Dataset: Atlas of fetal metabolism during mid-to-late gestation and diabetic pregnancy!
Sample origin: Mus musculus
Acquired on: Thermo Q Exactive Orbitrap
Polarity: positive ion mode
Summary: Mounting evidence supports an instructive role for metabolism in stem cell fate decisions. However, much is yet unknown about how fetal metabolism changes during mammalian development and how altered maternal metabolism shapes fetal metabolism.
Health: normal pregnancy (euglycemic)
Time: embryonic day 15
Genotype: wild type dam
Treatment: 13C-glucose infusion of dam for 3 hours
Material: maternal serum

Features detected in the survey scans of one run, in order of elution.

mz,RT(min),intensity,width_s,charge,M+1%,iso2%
212.136,14.19,1.1e4,129,-,-,-
153.127,14.19,1.1e4,216,-,-,-
212.127,14.30,3.8e4,63,-,-,-
212.086,14.30,2.8e4,200,-,-,-
212.078,14.30,6.8e3,102,-,-,-
202.107,14.30,6.0e3,105,-,-,-
212.012,14.36,4.3e4,90,-,-,-
118.052,14.36,7.8e3,45,-,-,-
104.043,14.36,7.2e3,100,-,-,-
380.894,14.36,5.5e3,18,-,-,-
171.053,14.36,5.5e3,25,-,-,-
212.059,14.42,3.4e4,77,-,-,-
400.886,14.42,1.9e4,176,-,-,-
200.128,14.42,5.9e3,122,-,-,-
205.118,14.42,5.6e3,108,-,-,-
198.943,14.48,1.3e4,159,-,-,-
158.922,14.48,1.2e4,180,-,-,-
176.961,14.48,1.1e4,159,-,-,-
145.097,14.48,7.5e3,167,-,-,-
220.925,14.54,2.7e4,177,-,-,-
186.106,14.54,7.1e3,129,-,-,-
157.086,14.54,6.1e3,112,-,-,-
321.913,14.54,5.7e3,80,-,-,-
262.906,14.54,5.5e3,21,-,-,-
175.145,14.60,3.0e4,42,-,-,-
212.130,14.60,2.8e4,24,-,-,-
164.091,14.60,1.8e4,246,-,-,-
331.001,14.60,4.8e3,63,-,-,-
175.094,14.65,2.5e4,31,-,-,-
545.997,14.65,1.1e4,115,-,-,-
240.047,14.65,1.1e4,150,-,-,-
185.092,14.65,4.7e3,60,-,-,-
277.957,14.72,1.4e4,126,-,-,-
313.933,14.72,5.8e3,70,-,-,-
195.065,14.72,5.8e3,140,-,-,-
212.053,14.77,1.0e4,73,-,-,-
275.977,14.77,9.1e3,126,-,-,-
427.931,14.77,6.9e3,63,-,-,-
95.061,14.77,5.8e3,81,-,-,-
138.055,14.77,5.7e3,28,-,-,-
347.965,14.77,5.3e3,31,-,-,-
187.096,14.77,5.1e3,74,-,-,-
394.967,14.77,4.8e3,21,-,-,-
175.059,14.83,2.4e4,32,-,-,-
311.944,14.83,1.3e4,95,-,-,-
331.943,14.83,9.4e3,84,-,-,-
175.134,14.83,7.9e3,21,-,-,-
334.960,14.83,7.3e3,67,-,-,-
377.924,14.83,6.3e3,88,-,-,-
229.154,14.83,5.3e3,70,-,-,-
298.959,14.83,5.1e3,60,-,-,-
212.177,14.89,3.6e4,53,-,-,-
212.073,14.89,1.0e4,39,-,-,-
153.091,14.89,7.1e3,187,-,-,-
201.112,14.89,7.1e3,119,-,-,-
112.076,14.89,6.5e3,91,-,-,-
212.063,14.95,3.1e4,35,-,-,-
373.944,14.95,1.9e4,91,-,-,-
199.979,14.95,8.1e3,105,-,-,-
308.999,14.95,6.9e3,70,-,-,-
235.977,14.95,5.5e3,73,-,-,-
367.910,14.95,5.4e3,46,-,-,-
346.981,15.01,4.5e4,98,1,15,-
452.879,15.01,2.3e4,98,-,-,-
370.981,15.01,2.1e4,108,-,-,-
174.001,15.01,2.1e4,112,-,-,-
432.886,15.01,1.6e4,80,-,-,-
454.867,15.01,1.4e4,108,-,-,-
256.983,15.01,1.3e4,122,-,-,-
216.047,15.01,1.1e4,101,-,-,-
354.035,15.01,1.1e4,163,-,-,-
294.024,15.01,1.1e4,122,-,-,-
280.983,15.01,1.1e4,119,-,-,-
212.115,15.01,1.1e4,31,-,-,-
434.866,15.01,8.7e3,91,-,-,-
115.095,15.01,6.1e3,81,-,-,-
134.045,15.01,5.7e3,91,-,-,-
552.833,15.01,5.3e3,25,-,-,-
151.086,15.01,4.9e3,84,-,-,-
160.060,15.01,4.6e3,49,-,-,-
206.102,15.01,4.6e3,67,-,-,-
197.016,15.06,7.5e4,133,-,-,-
297.959,15.06,4.7e4,126,-,-,-
198.000,15.06,3.8e4,133,-,-,-
274.993,15.06,3.6e4,105,-,-,-
375.936,15.06,3.4e4,119,-,-,-
233.967,15.06,2.0e4,112,-,-,-
269.004,15.06,1.3e4,105,-,-,-
221.016,15.06,1.2e4,173,-,-,-
352.970,15.06,8.8e3,77,-,-,-
155.990,15.06,6.9e3,98,-,-,-
414.875,15.06,6.4e3,70,-,-,-
199.997,15.06,6.4e3,84,-,-,-
118.120,15.06,6.0e3,84,-,-,-
91.054,15.06,5.5e3,112,-,-,-
155.143,15.06,4.7e3,91,-,-,-
351.936,15.12,5.2e4,108,-,-,-
250.993,15.12,3.9e4,119,-,-,-
261.120,15.12,3.4e4,203,-,-,-
378.899,15.12,2.7e4,108,1,22,-
